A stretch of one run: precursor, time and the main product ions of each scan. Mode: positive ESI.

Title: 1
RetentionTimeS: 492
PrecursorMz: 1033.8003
mzs: [643.5254,1033.7997,413.2614,642.5800,837.6882,553.4503,805.1256,553.4601,306.2801]
intensities: [9999,5190,3115,737,702,479,248,205,204]

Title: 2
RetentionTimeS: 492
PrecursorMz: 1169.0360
mzs: [603.5345,638.5732,548.5012,475.4137,1169.0428,339.2896,419.3528,621.5424,838.6891,341.3040,837.6810,531.4779]
intensities: [9999,8046,3364,1893,1545,771,720,554,482,400,386,320]

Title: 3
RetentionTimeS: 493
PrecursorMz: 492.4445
mzs: [102.1298,419.3490,363.1701,107.0494,149.0588,475.2925,419.2334,307.1071,419.2469,251.0493,167.0716,362.0190,475.4066,411.1143,325.2141,205.1246,163.1115,57.0693]
intensities: [9999,9955,8324,5248,4887,4575,3549,2993,1869,1734,1651,1389,1194,1110,659,523,466,276]

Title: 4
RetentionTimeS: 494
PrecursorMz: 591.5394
mzs: [591.5336,59.0637,475.4113,573.5876,251.2559,250.2495,200.2376,60.0644,264.2614,419.3574,419.3338,167.0697,201.2379,149.0612,574.3923,320.3305]
intensities: [9999,1444,458,225,201,201,188,184,180,170,170,150,94,88,79,59]

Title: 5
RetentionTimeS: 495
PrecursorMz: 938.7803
mzs: [391.2838,548.5008,475.4130,938.7729,419.3503,149.0241,880.7045,279.1609,531.4748,167.0339,408.3112,261.1474,167.0701,149.0595,184.0721]
intensities: [9999,4924,3869,3169,1998,1356,637,618,562,521,371,315,247,244,228]

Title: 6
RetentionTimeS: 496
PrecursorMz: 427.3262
mzs: [427.3262,418.3340,162.9443,240.0378,180.9597,418.3120,264.2779,222.0129,93.0725,118.9202,162.9604,104.1067,264.2653,222.0218]
intensities: [9999,1307,1207,1131,552,467,445,408,352,299,233,186,148,136]

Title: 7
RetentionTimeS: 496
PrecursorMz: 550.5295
mzs: [477.4185,421.3578,420.3542,476.4146,149.0599,533.4804,150.0629,167.0701,107.0499,168.0748,108.0545,151.0644,163.1136,164.1148,220.1814,169.0755,419.3498,205.1222]
intensities: [9999,7021,3945,2727,2551,2202,1662,1512,1310,904,634,576,373,330,272,263,262,242]

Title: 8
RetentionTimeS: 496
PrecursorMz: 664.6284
mzs: [629.5505,646.6222,647.5620,339.2888,367.3263,365.3021,337.2757,628.6048,552.3182,363.2939,341.3051,264.2669,496.2691]
intensities: [9999,2007,1794,966,530,468,421,375,352,296,295,271,222]

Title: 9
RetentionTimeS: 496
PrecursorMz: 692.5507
mzs: [692.5552,427.3318,632.4404,418.3177,675.5716,264.2802,413.2625,427.3480,59.0633]
intensities: [9999,1633,727,591,564,352,294,224,214]

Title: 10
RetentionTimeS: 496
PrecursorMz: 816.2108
mzs: [184.0740,185.0764,125.0010,797.6860]
intensities: [9999,385,335,335]

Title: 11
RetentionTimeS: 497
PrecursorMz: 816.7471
mzs: [184.0741,185.0769,798.6917,814.0665,125.0010]
intensities: [9999,2336,930,743,315]

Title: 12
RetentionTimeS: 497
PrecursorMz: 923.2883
mzs: [923.2852,371.0991,355.0683,372.0973,356.0688,341.0165,430.0858,445.1189,429.0906,446.1141,268.0056,223.0667,281.0528,268.9701,504.1089,373.0777,578.1384,299.0633]
intensities: [9999,1636,1584,973,800,688,666,663,620,392,224,192,184,168,154,132,123,118]

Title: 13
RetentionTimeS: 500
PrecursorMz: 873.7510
mzs: [815.6964,873.7412,184.0732,786.5958]
intensities: [9999,2427,1537,373]

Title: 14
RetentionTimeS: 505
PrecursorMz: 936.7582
mzs: [878.6984,936.7466,391.2832,529.4609,184.0733,546.4941,149.0235,883.7670,259.1681,919.7993,279.1579]
intensities: [9999,5981,3982,2055,780,558,548,525,272,237,214]

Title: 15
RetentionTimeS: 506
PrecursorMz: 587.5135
mzs: [587.5140,59.0633]
intensities: [9999,2741]

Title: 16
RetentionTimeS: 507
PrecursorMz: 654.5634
mzs: [636.6235,654.5646,381.2968,355.2874,549.4870,409.3278,618.6123,619.5687,282.2809,437.3668,383.3189,521.4628,619.5494,264.2649,577.5226,465.3998,300.2870,549.5145]
intensities: [9999,8688,3616,3265,2680,1984,1650,1342,1070,993,986,877,855,683,659,649,645,570]

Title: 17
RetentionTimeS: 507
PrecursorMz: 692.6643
mzs: [692.6559,369.3468,675.5507,675.6340,59.0633,675.4927,369.3558,88.1156]
intensities: [9999,1540,858,735,725,490,272,177]

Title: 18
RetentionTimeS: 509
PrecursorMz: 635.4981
mzs: [635.4938,617.6098,264.2698,617.5904,618.5135,263.2585,262.2553]
intensities: [9999,4004,1858,1601,801,697,174]

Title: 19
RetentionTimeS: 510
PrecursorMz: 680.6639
mzs: [680.6630,663.4522,59.0630,607.3889,551.3229,495.2661,381.3026,383.3146,491.4048,604.6035,463.3772,519.4480,409.3276,547.4684,264.2679,575.4993,407.3168,439.2063]
intensities: [9999,3027,1233,1048,856,697,685,601,319,299,287,274,248,228,214,169,167,161]

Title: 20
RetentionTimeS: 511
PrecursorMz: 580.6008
mzs: [580.5986,562.5858,268.2993,563.5639,312.3261,286.3171,240.2691,506.5337,296.2879,286.3038,562.6277,59.0629]
intensities: [9999,3249,2856,1528,919,676,413,300,229,225,211,136]

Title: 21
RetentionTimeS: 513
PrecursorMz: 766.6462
mzs: [766.6472,493.3926,467.3756,577.5055,577.5272,184.0704,119.0262,631.6290,88.1175,580.5317,184.0791,581.5369,102.1363,88.1118,706.6053,102.1284]
intensities: [9999,3645,2230,1816,745,485,390,359,358,345,291,172,144,134,127,120]

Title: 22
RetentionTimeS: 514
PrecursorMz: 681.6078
mzs: [664.4537,608.3967,576.5092,384.3203,552.3292,408.3234,407.3174,382.2946,59.0632,604.5355,604.6019,383.3134,575.4991,496.2618,495.2690,664.5760,496.2830,605.6050]
intensities: [9999,3166,3104,3076,2179,2062,1783,1612,1511,1388,961,935,729,725,725,671,663,641]

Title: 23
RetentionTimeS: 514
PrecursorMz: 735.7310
mzs: [735.7325,88.1132,630.6108,648.6246,339.2917,718.5324,262.2517,282.2793,630.6438,675.5526,618.6223,262.2668,59.0605,630.6663,264.2749]
intensities: [9999,2646,1455,1053,514,325,207,204,128,100,95,80,69,64,62]

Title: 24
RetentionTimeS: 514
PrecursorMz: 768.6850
mzs: [768.6829,88.1129,184.0730,579.5421,310.3093,627.5145,627.5530]
intensities: [9999,1409,693,355,277,221,148]

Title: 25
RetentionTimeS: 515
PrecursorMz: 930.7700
mzs: [930.7678,895.7383,613.4757,771.6059,601.5114,877.7070,615.4875,613.5079,771.6384,872.7083,781.6390,615.5063,184.0743,489.3572,277.2118,895.7863,829.7023,687.6068]
intensities: [9999,2269,1247,918,889,757,543,476,405,352,334,289,270,264,243,159,153,139]

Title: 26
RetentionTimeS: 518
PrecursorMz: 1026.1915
mzs: [1026.1890,993.1309,905.0607,816.9910,1009.1663,728.9202,742.9683,831.0425,221.0833,608.9894,594.9343,683.0100,668.9474,534.9709,400.9853,355.0690,475.0035,147.0652]
intensities: [9999,3515,3100,1213,1098,604,541,430,309,302,288,259,170,165,155,138,96,96]

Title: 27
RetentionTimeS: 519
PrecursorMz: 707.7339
mzs: [690.5806,672.5666,409.3314,59.0629,631.6216,407.3106,410.3306,602.5078,520.4414,408.3166,648.6275,608.6249,102.1269,574.4733,333.2908,490.4031,339.2962,602.5496]
intensities: [9999,5842,5287,5066,4722,3956,3405,3122,2982,2970,1664,1612,1569,1566,1491,1447,1354,1203]

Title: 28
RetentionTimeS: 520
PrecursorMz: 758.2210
mzs: [758.2197,281.0510,503.1063,429.0878,341.0191,355.0696,415.0356,221.0843,299.0623,326.9647,147.0649,359.0295,184.0729,295.1038,207.0311,149.0455,741.1920,225.0417]
intensities: [9999,1886,1788,1247,915,807,766,444,414,179,168,165,139,129,116,112,97,96]

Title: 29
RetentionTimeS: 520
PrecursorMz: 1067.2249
mzs: [676.6285,308.3075,658.6097,1006.7451,59.0618,809.2189,1004.5184,88.1107]
intensities: [9999,8437,7399,6096,5910,5468,3045,902]

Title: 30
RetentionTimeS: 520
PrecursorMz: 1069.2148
mzs: [59.0677,917.5190,393.2943,59.0630]
intensities: [9999,8172,8025,2073]

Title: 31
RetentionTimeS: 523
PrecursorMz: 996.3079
mzs: [996.3052,371.1015,355.0687,445.1166,429.0862,341.0183,503.1069,519.1392,979.7069,281.0529,908.7405,961.7100,266.9996,979.7424,658.6135,667.1929,299.0650,415.0396]
intensities: [9999,2048,1777,1477,1006,573,384,340,281,263,209,184,180,179,157,137,134,133]

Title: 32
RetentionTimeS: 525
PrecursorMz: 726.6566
mzs: [726.6489,88.1130,495.4355,369.3481,467.4131,371.3560,638.6289,369.3691,358.2141,370.3457,495.4261,370.3633,102.1318,165.0961]
intensities: [9999,3061,646,558,502,447,440,334,330,279,258,215,176,149]

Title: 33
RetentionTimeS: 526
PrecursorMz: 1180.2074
mzs: [1180.1997,1073.1233,1057.0896,969.0256,1163.1802,1072.1285,1056.1022,967.0240,968.0193,1145.1659,1071.1213,880.9541,1055.1063,1131.1260,895.0187,792.8817,806.9301,1043.0603]
intensities: [9999,6044,5234,2108,1638,1051,756,743,722,506,471,359,356,330,268,251,218,211]

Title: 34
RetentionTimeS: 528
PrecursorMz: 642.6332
mzs: [642.6305,607.5663,341.3029,624.6182,355.2873,594.6044,625.5660,369.3394]
intensities: [9999,1665,1501,151,93,53,53,51]

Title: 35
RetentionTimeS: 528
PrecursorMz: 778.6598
mzs: [778.6591,743.6180,761.6274,491.3352,221.0469,473.3334,237.0424,760.7367,507.3391,718.6028,725.5958,489.3262,627.5320,479.3038,100.1126,461.2863,776.2276,209.0095]
intensities: [9999,5571,1850,1163,796,746,460,437,369,355,343,322,286,279,278,273,261,255]

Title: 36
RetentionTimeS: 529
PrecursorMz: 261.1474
mzs: [98.9752,160.0010,200.0243,99.9803,139.9986,141.0380,178.0055,158.9984,180.1785,159.0176]
intensities: [9999,3642,2910,2439,2434,1954,1647,1297,1105,519]

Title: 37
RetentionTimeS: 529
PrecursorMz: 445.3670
mzs: [445.3637,307.2973,417.3663,427.3417,123.0821,428.3826,185.1163,403.3496,177.1610,109.1005,428.3118,193.0872,427.3636,139.0725]
intensities: [9999,3523,2053,1039,976,780,684,505,502,394,390,349,260,148]

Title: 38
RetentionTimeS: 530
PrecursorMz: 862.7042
mzs: [862.7085,827.7097,549.4872,571.4602,599.5085,601.5095,261.2206,827.7949,502.4036,761.6077,802.4362,781.6312,775.5979,243.2086,573.4908,260.2105,845.7255,844.7449]
intensities: [9999,4648,1503,833,666,374,370,251,244,240,185,183,182,170,156,141,127,127]

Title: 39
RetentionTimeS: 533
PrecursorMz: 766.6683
mzs: [766.6714,88.1129,706.4926,184.0730,102.1306,581.5426,706.6071,749.4960,59.0623,116.1445]
intensities: [9999,1960,659,592,572,498,219,151,63,59]

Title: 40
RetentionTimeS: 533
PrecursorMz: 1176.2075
mzs: [1069.1267,1053.0990,1176.2010,965.0280,1141.1667,1159.1758,876.9582,891.0143,788.8881,802.9415,742.9675,668.9508,221.0853,608.9865,534.9712]
intensities: [9999,9159,8500,5346,3186,1589,1432,864,535,509,472,399,336,277,211]

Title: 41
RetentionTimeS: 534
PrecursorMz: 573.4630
mzs: [573.4675,59.0654,335.1943,183.1984]
intensities: [9999,1400,787,582]

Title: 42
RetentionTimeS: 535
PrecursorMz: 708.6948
mzs: [708.6949,59.0629,411.3465,491.4058,435.3466,575.5027,409.3317,632.6286,519.4372,547.4689,463.3761,437.3569,603.5363,521.4592,706.4235,264.2638,465.3964,263.2373]
intensities: [9999,1362,1115,659,619,613,520,507,459,426,421,237,160,137,130,120,120,118]

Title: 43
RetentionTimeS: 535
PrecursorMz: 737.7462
mzs: [737.7485,88.1134,632.6342,650.6423,264.2685,614.6302,702.5616,614.6100,579.5197]
intensities: [9999,3337,2342,1006,396,101,80,68,67]

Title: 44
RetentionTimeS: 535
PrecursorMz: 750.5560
mzs: [750.5593,633.6409,651.6459,709.3715,265.2727,632.6260,264.2693,88.1134,615.6232,650.6387,614.6213,688.5974,615.6443,433.3507,59.0638,650.6661,715.7056,651.5941]
intensities: [9999,5366,1986,932,840,825,790,761,473,446,380,345,326,319,264,251,234,223]

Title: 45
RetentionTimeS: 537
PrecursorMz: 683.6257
mzs: [410.3399,385.3494,578.5134,386.3512,384.3216,383.3123,409.3193,524.4769,656.6614,368.3475,666.5781,656.6454,438.3762,665.6656,648.6108,386.3703,367.3423,638.6300]
intensities: [9999,9893,9378,9361,8102,7007,6827,4448,3818,2747,2639,2620,2140,2109,2083,1809,1568,1550]

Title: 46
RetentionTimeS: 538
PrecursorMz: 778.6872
mzs: [743.6171,575.4968,672.6251,761.6451,88.1130,547.4683,725.5813,761.6138,237.0436,761.7396,221.0464,549.4854,467.4213,491.3387,616.1827,731.5767,209.0151,743.7610]
intensities: [9999,6359,4654,2496,2098,1814,1711,1551,1382,1214,1080,1023,1004,921,728,661,565,533]

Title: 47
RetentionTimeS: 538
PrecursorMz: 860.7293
mzs: [860.7272,825.6859,589.4807,563.4676,615.4909,547.4770,573.4828,523.4658,549.4702,843.6882,759.5801,549.4961,672.6304,543.4440,561.4388,603.5358,571.4626,545.4557]
intensities: [9999,3491,2252,2112,1709,1354,987,840,585,515,488,475,460,455,450,311,303,296]

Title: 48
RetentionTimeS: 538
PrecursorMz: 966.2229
mzs: [966.2231,933.1643,845.0952,949.1990,757.0209,771.0726,668.9508,221.0831,683.0070,534.9639,623.0441,594.9268,400.9818,475.0098,563.0695,608.9842,878.7103,355.0740]
intensities: [9999,3869,2143,1987,918,782,748,675,581,364,273,217,204,202,189,188,187,176]

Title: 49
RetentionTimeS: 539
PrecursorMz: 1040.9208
mzs: [632.6302,650.6412,264.2675,614.6190]
intensities: [9999,4895,640,588]

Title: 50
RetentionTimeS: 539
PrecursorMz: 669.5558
mzs: [669.5571,369.3495,634.5909,301.2130,367.3391,161.1325,257.2246,370.3242,147.1167,259.2434,229.1899,219.2079,215.1769,149.1352,243.2119,135.1143,175.1474,233.2206]
intensities: [9999,8461,2427,757,488,413,391,367,356,337,289,267,249,205,198,197,197,194]

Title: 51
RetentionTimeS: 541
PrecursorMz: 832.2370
mzs: [832.2360,355.0696,281.0514,429.0883,503.1060,221.0846,415.0365,341.0181,577.1245,299.0617,815.2128,266.9987,295.1024,400.9845,829.5600,489.0545,207.0326,147.0657]
intensities: [9999,6171,2315,1692,1688,1471,1177,1003,867,651,511,421,383,368,309,308,257,234]

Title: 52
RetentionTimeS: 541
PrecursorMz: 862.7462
mzs: [827.7073,862.7448,549.4845,599.5015,571.4688,573.4871,545.4512,809.7008,261.2208,355.0706,565.4690]
intensities: [9999,5790,1994,1138,1083,784,752,696,536,256,201]

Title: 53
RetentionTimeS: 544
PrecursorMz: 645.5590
mzs: [369.3503,645.5626,367.3352,161.1344,287.2714,147.1196,175.1491,165.1642,109.1046,277.2269,203.1830,243.2135,215.1706,367.3145]
intensities: [9999,4858,1512,644,491,417,349,296,284,271,258,226,213,208]

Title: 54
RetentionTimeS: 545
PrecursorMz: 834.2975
mzs: [355.0704,357.0683,356.0716,281.0518,221.0841,505.1053,283.0487,431.0864,429.0891,282.0526,579.1205,417.0358,341.0171,817.2111,415.0373,430.0908,503.1060,504.1084]
intensities: [9999,7796,5370,3435,2270,2094,1835,1694,1531,1419,1300,1173,1148,1079,1050,1011,966,856]

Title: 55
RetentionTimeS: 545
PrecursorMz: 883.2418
mzs: [883.2507,184.0734,429.3722,837.1957,430.3737,69.0471,879.8717,781.4597,609.4714,341.0237,124.9960,184.0961,104.1261,769.1535,185.0730]
intensities: [9999,3071,1116,869,623,525,274,258,171,128,103,94,71,64,63]

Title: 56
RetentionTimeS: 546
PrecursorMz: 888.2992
mzs: [853.7228,597.4867,575.4974,573.4854,888.3028,852.7109,835.7097,599.4970,261.2207,590.4747]
intensities: [9999,1405,1027,594,581,337,318,281,274,209]

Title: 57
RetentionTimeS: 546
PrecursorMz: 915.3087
mzs: [879.7413,880.7408,597.4894,599.5043,601.5168,598.4933,813.3994,600.5068,602.5190,261.2215,861.7180,915.3150]
intensities: [9999,9120,1781,1198,1139,790,657,456,417,414,369,214]

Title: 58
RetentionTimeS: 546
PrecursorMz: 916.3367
mzs: [880.7422,881.7505,598.4916,599.4953,602.5226,916.3339,600.5063,601.5128,597.4841,102.1280,814.4000,603.5317,261.2208,821.4617,863.7325,862.7370]
intensities: [9999,6616,1345,1030,936,865,856,842,716,640,631,476,317,281,239,218]

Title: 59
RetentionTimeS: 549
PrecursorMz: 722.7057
mzs: [722.7107,59.0632,425.3623,575.5018,449.3599,704.6906,705.4910,369.3520,561.4842,463.3775,607.5660,423.3466,521.4532,477.3924,451.3756,687.6194,646.6452,705.5770]
intensities: [9999,1407,1218,658,596,524,499,462,460,451,440,431,342,277,254,242,231,213]

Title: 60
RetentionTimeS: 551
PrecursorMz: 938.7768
mzs: [903.7375,938.7734,601.5170,575.5000,623.4986,621.4847,647.5001,603.5317,577.5165,311.2357,285.2206,576.5048]
intensities: [9999,8051,4414,1227,908,716,695,616,326,299,278,262]

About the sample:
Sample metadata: method: reversed phase LC-QTOF; run type: pooled QC
Study: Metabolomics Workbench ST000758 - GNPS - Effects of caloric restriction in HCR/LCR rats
